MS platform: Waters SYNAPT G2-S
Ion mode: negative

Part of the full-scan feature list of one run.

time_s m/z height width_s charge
937 806.664 4.8e2 12 -
937 505.329 3.9e2 32 -
937 666.016 3.7e2 125 -
937 536.857 3.6e2 37 -
937 298.128 3.4e2 18 -
940 792.436 6.1e2 69 -
940 91.034 5.8e2 124 -
940 823.481 5.7e2 160 1
940 751.450 4.9e2 162 -
940 612.275 4.9e2 107 -
940 722.651 4.5e2 12 -
940 837.640 4.0e2 15 -
940 805.349 3.8e2 93 -
940 441.237 3.4e2 26 -
943 866.640 5.4e2 15 -
943 491.318 5.2e2 84 -
943 249.035 4.6e2 154 -
943 293.138 4.3e2 96 -
943 397.321 4.2e2 75 -
943 323.183 3.9e2 165 -
943 223.138 3.9e2 63 -
943 400.897 3.7e2 32 -
943 299.184 3.1e2 32 -
943 696.502 3.1e2 23 -
946 209.087 4.2e2 107 -
946 779.635 4.2e2 12 -
946 798.536 3.4e2 96 -
946 327.212 3.0e2 18 -
949 849.655 5.5e2 26 -
949 117.939 5.5e2 105 -
949 850.685 4.4e2 34 -
949 835.422 4.4e2 32 -
949 527.286 3.9e2 50 -
949 408.179 3.4e2 12 -
952 817.448 5.9e2 49 -
952 344.956 5.1e2 87 -
952 874.545 4.7e2 122 -
952 367.206 4.0e2 29 -
952 689.600 3.8e2 14 -
952 723.528 3.3e2 32 -
955 864.700 5.1e2 35 -
955 850.658 4.9e2 20 -
955 313.198 4.6e2 163 -
955 726.446 4.5e2 20 -
955 792.555 4.1e2 32 -
959 847.606 5.1e2 110 -
959 166.042 4.2e2 102 -
959 834.691 4.1e2 20 -
959 313.174 3.9e2 23 -
959 223.104 3.1e2 26 -
963 796.537 6.0e2 165 -
963 742.620 5.7e2 17 -
963 257.214 5.0e2 270 -
963 863.668 4.7e2 26 -
963 249.117 4.5e2 251 -
963 463.290 3.8e2 41 -
963 351.135 2.9e2 20 -
966 336.221 3.4e2 29 -
969 267.159 5.3e2 110 -
969 1129.811 3.8e2 21 -
969 667.473 3.8e2 18 -
969 906.744 3.5e2 18 -
969 519.345 3.5e2 24 -
969 573.405 3.4e2 47 -
972 237.081 4.9e2 238 -
972 165.039 3.9e2 37 -
975 356.906 6.0e2 189 -
975 220.970 4.6e2 116 -
975 249.035 4.2e2 26 -
975 1017.729 4.1e2 21 -
975 348.946 3.9e2 34 -
975 243.163 3.9e2 55 -
975 298.129 3.9e2 61 -
978 1029.729 5.7e2 26 -
978 920.752 5.7e2 35 -
978 292.948 5.5e2 411 -
978 173.090 5.4e2 280 -
978 223.139 4.8e2 203 -
978 181.008 4.8e2 35 -
978 848.609 4.4e2 41 -
978 241.051 4.2e2 50 -
978 741.443 4.2e2 34 -
978 286.144 3.9e2 18 -
978 461.140 3.6e2 20 -
978 273.000 3.5e2 20 -
981 770.655 5.7e2 15 -
981 413.222 4.6e2 142 -
981 143.998 4.5e2 215 -
981 323.217 4.2e2 35 -
981 126.915 3.9e2 203 -
981 238.075 3.8e2 29 -
981 426.907 3.5e2 81 -
981 352.278 3.2e2 23 -
984 198.974 5.8e2 197 -
984 310.145 5.4e2 151 -
984 351.131 5.1e2 37 -
984 193.095 4.8e2 280 -
988 641.335 4.4e2 84 -
988 509.122 3.8e2 44 -
988 284.267 3.4e2 20 -
991 938.556 6.1e2 116 -
991 285.243 6.1e2 206 -
991 598.470 6.0e2 81 -
991 195.145 6.0e2 373 -
991 455.232 5.9e2 23 -
991 497.310 5.8e2 99 -
991 710.583 5.7e2 69 -
991 243.182 5.7e2 206 -
991 387.103 5.5e2 81 -
991 479.353 5.4e2 289 -
991 612.357 5.1e2 178 -
991 765.525 5.0e2 38 -
991 367.205 5.0e2 165 -
991 295.153 4.9e2 247 -
991 411.227 4.7e2 18 -
991 269.176 4.5e2 174 -
991 275.166 4.3e2 58 -
991 251.167 4.3e2 73 -
991 180.085 4.3e2 20 -
991 475.152 4.3e2 49 -
991 283.154 4.2e2 84 -
991 693.489 4.2e2 17 -
991 485.326 4.2e2 72 -
991 311.147 3.8e2 58 -
991 517.168 3.8e2 215 -
991 319.224 3.7e2 215 -
991 559.403 3.6e2 23 -
991 207.109 3.5e2 43 -
991 390.870 3.5e2 15 -
991 251.097 3.4e2 23 -
995 993.807 6.1e2 12 -
995 239.070 5.8e2 15 -
995 616.316 5.4e2 174 -
995 500.828 5.0e2 81 -
995 867.567 4.9e2 119 1
995 243.955 4.7e2 119 -
995 465.151 4.7e2 43 -
995 168.038 4.5e2 23 -
995 728.588 4.4e2 84 -
995 171.075 4.1e2 61 -
995 241.111 3.8e2 81 -
995 572.314 3.5e2 21 -
995 211.067 3.3e2 38 -
998 113.937 5.7e2 353 -
998 335.183 4.9e2 174 -
998 341.263 4.4e2 186 -
998 257.044 4.0e2 43 -
998 282.957 3.8e2 130 -
998 339.172 3.4e2 41 -
1001 162.028 6.0e2 268 -
1001 613.359 5.4e2 192 -
1001 227.169 4.3e2 241 -
1004 185.089 3.9e2 66 -
1004 492.337 3.2e2 43 -
1007 309.204 6.0e2 200 -
1007 570.312 5.3e2 76 -
1007 194.054 5.1e2 390 -
1007 103.988 4.5e2 46 -
1007 684.385 4.4e2 95 -
1007 499.340 3.8e2 58 -
1007 196.972 3.4e2 15 -
1007 285.169 3.3e2 35 -
1010 299.199 5.7e2 122 -
1010 215.170 5.7e2 232 -
1010 333.201 5.7e2 232 -
1010 939.761 5.7e2 18 -
1010 323.183 5.3e2 191 -
1010 473.287 5.3e2 154 -
1010 327.251 5.2e2 232 -
1010 295.176 5.0e2 29 -
1010 397.320 4.9e2 157 -
1010 222.162 4.8e2 221 -
1010 425.240 4.8e2 20 -
1010 247.173 4.8e2 99 -
1010 287.186 4.7e2 87 -
1010 195.033 4.7e2 218 -
1010 297.168 4.6e2 267 -
1010 445.129 4.6e2 73 -
1010 301.163 4.5e2 41 -
1010 287.222 4.3e2 184 -
1010 229.149 4.3e2 81 -
1010 285.134 4.2e2 49 -
1010 220.876 4.2e2 55 -
1010 491.318 4.2e2 34 -
1010 974.794 4.1e2 26 -
1010 512.852 3.8e2 76 -
1010 585.329 3.8e2 29 -
1010 351.135 3.7e2 38 -
1010 384.180 3.7e2 84 -
1010 604.835 3.6e2 35 -
1010 443.284 3.4e2 32 -
1013 93.058 5.7e2 254 -
1013 267.125 4.8e2 203 -
1017 201.119 4.9e2 203 -
1017 215.133 4.1e2 96 -
1017 499.282 3.9e2 35 -
1017 953.773 3.6e2 20 -
1017 241.049 3.5e2 58 -
1017 323.903 2.9e2 32 -
1017 187.048 2.9e2 46 -
